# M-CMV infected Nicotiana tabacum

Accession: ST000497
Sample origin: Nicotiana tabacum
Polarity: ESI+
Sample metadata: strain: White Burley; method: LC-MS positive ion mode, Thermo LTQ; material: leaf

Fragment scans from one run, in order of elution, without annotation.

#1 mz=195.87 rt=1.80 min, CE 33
productMz <- c(163.03, 163.96, 166.93, 177.07, 178.09, 179.04, 181.88)
relInt <- c(18.3, 100.0, 2.0, 6.5, 8.6, 4.5, 4.6)

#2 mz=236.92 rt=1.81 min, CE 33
productMz <- c(87.99, 159.03, 163.03, 176.23, 177.16, 190.09, 190.98, 192.04, 192.95, 201.27, 204.96, 218.11, 219.05, 220.09)
relInt <- c(71.5, 40.8, 20.6, 17.5, 11.2, 8.3, 9.2, 10.7, 7.7, 8.8, 7.7, 45.4, 100.0, 74.4)

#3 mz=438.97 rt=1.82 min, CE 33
productMz <- c(173.94, 220.09)
relInt <- c(10.0, 100.0)

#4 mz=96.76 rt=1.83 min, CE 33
productMz <- c(95.78, 96.94)
relInt <- c(31.3, 100.0)

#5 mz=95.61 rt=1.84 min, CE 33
productMz <- c(94.89, 95.89)
relInt <- c(100.0, 85.5)

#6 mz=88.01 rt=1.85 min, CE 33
productMz <- c(71.04, 87.90)
relInt <- c(0.7, 100.0)

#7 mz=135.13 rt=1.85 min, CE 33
productMz <- c(88.00, 88.96, 106.92, 134.98)
relInt <- c(3.2, 100.0, 2.4, 19.6)

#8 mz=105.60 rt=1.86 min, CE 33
productMz <- c(59.88, 72.99, 77.97, 86.98, 87.91, 88.84, 91.02, 106.00)
relInt <- c(3.8, 9.5, 0.8, 6.6, 14.7, 12.6, 0.7, 100.0)

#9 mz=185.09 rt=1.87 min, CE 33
productMz <- c(110.05, 133.95, 138.99, 166.06, 166.99, 168.08)
relInt <- c(4.5, 100.0, 2.3, 4.2, 13.3, 4.2)

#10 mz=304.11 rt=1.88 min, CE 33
productMz <- c(136.09, 141.04, 184.96, 186.03, 199.13, 216.15, 272.24, 285.51, 286.45, 287.06, 294.27)
relInt <- c(3.8, 14.2, 35.0, 2.0, 27.6, 2.7, 5.3, 7.4, 62.5, 100.0, 2.3)

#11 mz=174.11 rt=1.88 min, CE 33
productMz <- c(126.15, 127.13, 128.09, 156.05, 156.98)
relInt <- c(10.8, 61.4, 100.0, 4.6, 5.9)

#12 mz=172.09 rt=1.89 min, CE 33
productMz <- c(124.15, 125.04, 126.05, 127.01, 154.17, 155.00)
relInt <- c(6.5, 34.4, 100.0, 37.6, 3.6, 5.0)

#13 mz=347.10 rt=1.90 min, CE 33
productMz <- c(127.02, 128.07, 172.01, 172.97, 174.05, 175.18)
relInt <- c(4.5, 4.6, 5.9, 94.5, 100.0, 5.5)

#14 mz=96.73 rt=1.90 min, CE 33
productMz <- c(67.97, 97.03)
relInt <- c(1.1, 100.0)

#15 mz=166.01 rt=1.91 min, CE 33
productMz <- c(119.99, 148.89)
relInt <- c(100.0, 4.1)

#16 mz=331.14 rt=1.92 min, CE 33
productMz <- c(120.02, 165.93)
relInt <- c(8.1, 100.0)

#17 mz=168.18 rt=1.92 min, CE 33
productMz <- c(120.04, 121.02, 122.00, 150.06)
relInt <- c(17.9, 100.0, 3.7, 5.1)

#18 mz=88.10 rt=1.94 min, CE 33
productMz <- c(71.03, 87.96)
relInt <- c(0.6, 100.0)

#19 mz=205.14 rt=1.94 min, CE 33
productMz <- c(148.86, 169.13, 170.00, 186.12, 186.99, 188.03)
relInt <- c(2.1, 2.8, 7.0, 13.5, 27.6, 100.0)

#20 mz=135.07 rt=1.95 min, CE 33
productMz <- c(88.89, 106.94, 135.00)
relInt <- c(100.0, 2.3, 21.7)

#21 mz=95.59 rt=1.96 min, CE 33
productMz <- c(94.95, 95.91)
relInt <- c(100.0, 81.3)

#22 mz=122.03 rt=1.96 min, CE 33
productMz <- c(104.93, 121.95)
relInt <- c(100.0, 27.5)

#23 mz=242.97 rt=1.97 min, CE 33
productMz <- c(105.07, 121.98, 196.13)
relInt <- c(4.0, 100.0, 3.0)

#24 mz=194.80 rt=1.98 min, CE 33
productMz <- c(104.90, 121.98, 123.01, 135.05, 135.94, 138.09, 147.91, 149.01, 161.83, 163.02, 166.11, 167.04, 176.03, 177.13)
relInt <- c(33.4, 100.0, 9.6, 6.8, 4.4, 4.0, 6.8, 5.7, 24.6, 22.2, 5.3, 6.5, 12.2, 25.3)

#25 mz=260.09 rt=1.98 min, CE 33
productMz <- c(241.07, 242.18, 243.10)
relInt <- c(4.6, 100.0, 71.6)

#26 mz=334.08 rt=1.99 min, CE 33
productMz <- c(137.06, 155.01, 180.06, 316.65)
relInt <- c(5.7, 100.0, 2.1, 8.9)

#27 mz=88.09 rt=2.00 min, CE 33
productMz <- c(71.01, 87.96)
relInt <- c(0.5, 100.0)

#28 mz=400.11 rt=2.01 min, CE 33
productMz <- c(122.04, 148.94, 204.68, 279.02, 355.16)
relInt <- c(100.0, 2.1, 2.6, 31.7, 2.2)

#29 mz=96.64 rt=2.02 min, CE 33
productMz <- c(69.03, 97.01)
relInt <- c(0.9, 100.0)

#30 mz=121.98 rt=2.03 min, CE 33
productMz <- c(104.93, 121.95)
relInt <- c(100.0, 22.8)

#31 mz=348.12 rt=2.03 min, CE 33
productMz <- c(124.93, 168.99, 180.17, 313.17, 329.29, 330.79)
relInt <- c(2.1, 100.0, 10.6, 7.7, 17.6, 37.7)

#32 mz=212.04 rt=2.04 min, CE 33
productMz <- c(193.10, 193.99, 195.10)
relInt <- c(2.1, 4.4, 100.0)

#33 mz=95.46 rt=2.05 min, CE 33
productMz <- c(94.87, 95.91)
relInt <- c(100.0, 67.8)

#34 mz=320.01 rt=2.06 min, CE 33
productMz <- c(121.91, 219.27, 236.06, 262.28, 263.38, 267.01, 284.96, 287.18, 288.22, 301.31, 302.19, 302.91, 305.11, 310.93)
relInt <- c(3.8, 4.4, 5.1, 8.8, 3.8, 3.7, 100.0, 6.0, 5.9, 8.9, 31.9, 92.3, 6.0, 11.0)

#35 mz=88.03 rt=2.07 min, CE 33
productMz <- c(71.00, 87.95)
relInt <- c(0.5, 100.0)

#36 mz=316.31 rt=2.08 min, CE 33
productMz <- c(158.92, 176.06, 184.20, 216.18, 217.20, 260.10)
relInt <- c(3.5, 12.8, 3.3, 100.0, 9.3, 5.0)

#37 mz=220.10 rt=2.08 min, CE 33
productMz <- c(89.88, 115.82, 174.06, 184.08, 201.99)
relInt <- c(35.2, 3.1, 3.9, 24.6, 100.0)

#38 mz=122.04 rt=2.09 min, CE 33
productMz <- c(104.90, 122.00)
relInt <- c(100.0, 29.3)

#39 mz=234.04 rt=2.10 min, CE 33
productMz <- c(216.11)
relInt <- c(100.0)

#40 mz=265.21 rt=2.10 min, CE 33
productMz <- c(88.92, 97.97, 114.01, 114.99, 152.02, 176.98, 178.16, 206.11, 207.13, 248.18, 249.24)
relInt <- c(5.7, 2.5, 14.7, 10.1, 10.2, 71.9, 5.5, 25.3, 3.0, 100.0, 9.8)

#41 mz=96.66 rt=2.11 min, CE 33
productMz <- c(95.93, 97.06)
relInt <- c(59.7, 100.0)

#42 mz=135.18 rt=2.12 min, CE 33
productMz <- c(88.91, 107.05, 135.05)
relInt <- c(100.0, 2.9, 20.8)

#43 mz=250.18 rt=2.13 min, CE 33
productMz <- c(81.96, 83.93, 135.95, 137.01, 232.13)
relInt <- c(2.2, 100.0, 37.8, 3.4, 2.9)

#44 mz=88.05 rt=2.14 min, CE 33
productMz <- c(87.87)
relInt <- c(100.0)

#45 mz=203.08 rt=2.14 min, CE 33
productMz <- c(73.85, 156.97, 184.14, 185.25, 186.07)
relInt <- c(24.5, 8.1, 7.0, 25.9, 100.0)

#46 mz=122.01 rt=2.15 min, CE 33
productMz <- c(104.92, 121.99)
relInt <- c(100.0, 34.5)

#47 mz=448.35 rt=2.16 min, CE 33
productMz <- c(259.13, 260.15, 277.30, 284.17, 285.21, 301.26, 302.16, 319.21, 320.26, 388.21, 406.28, 407.37, 430.26, 431.28)
relInt <- c(100.0, 12.3, 10.5, 36.2, 6.3, 72.3, 28.6, 33.2, 6.2, 9.1, 51.4, 10.3, 61.5, 26.9)

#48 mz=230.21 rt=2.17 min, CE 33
productMz <- c(83.96, 85.03, 97.91, 98.77, 109.96, 116.05, 128.04, 138.07, 154.06, 171.98, 198.15, 211.16, 212.09, 213.11)
relInt <- c(12.0, 30.9, 11.4, 7.3, 11.4, 16.8, 6.1, 18.9, 100.0, 12.0, 24.5, 7.2, 39.7, 16.4)

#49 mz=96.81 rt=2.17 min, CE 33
productMz <- c(68.91, 96.95)
relInt <- c(0.7, 100.0)

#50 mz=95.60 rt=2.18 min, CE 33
productMz <- c(94.83, 95.87)
relInt <- c(100.0, 90.4)

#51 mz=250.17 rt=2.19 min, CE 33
productMz <- c(135.95, 136.98, 174.12, 232.03, 233.11)
relInt <- c(100.0, 9.4, 2.2, 5.7, 2.2)

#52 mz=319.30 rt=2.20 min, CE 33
productMz <- c(277.20, 278.25, 284.25, 285.27, 301.17, 302.10, 303.09)
relInt <- c(100.0, 14.5, 49.2, 6.9, 20.5, 43.2, 7.9)

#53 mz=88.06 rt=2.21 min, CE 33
productMz <- c(86.99, 87.97)
relInt <- c(6.7, 100.0)

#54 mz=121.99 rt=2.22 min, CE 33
productMz <- c(104.96, 121.95)
relInt <- c(100.0, 33.1)

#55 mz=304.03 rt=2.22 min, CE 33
productMz <- c(140.93, 185.06, 198.98, 203.07, 259.32, 285.24, 286.82)
relInt <- c(6.8, 20.7, 15.9, 7.0, 2.2, 7.1, 100.0)

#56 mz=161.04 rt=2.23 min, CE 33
productMz <- c(143.97)
relInt <- c(100.0)

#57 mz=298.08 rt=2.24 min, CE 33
productMz <- c(162.97, 279.79, 280.93)
relInt <- c(7.0, 5.2, 100.0)

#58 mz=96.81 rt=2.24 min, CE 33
productMz <- c(68.98, 96.98)
relInt <- c(1.2, 100.0)

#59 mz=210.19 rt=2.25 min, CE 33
productMz <- c(191.05, 192.07, 193.08)
relInt <- c(26.9, 100.0, 39.1)

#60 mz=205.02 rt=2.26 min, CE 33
productMz <- c(188.05)
relInt <- c(100.0)
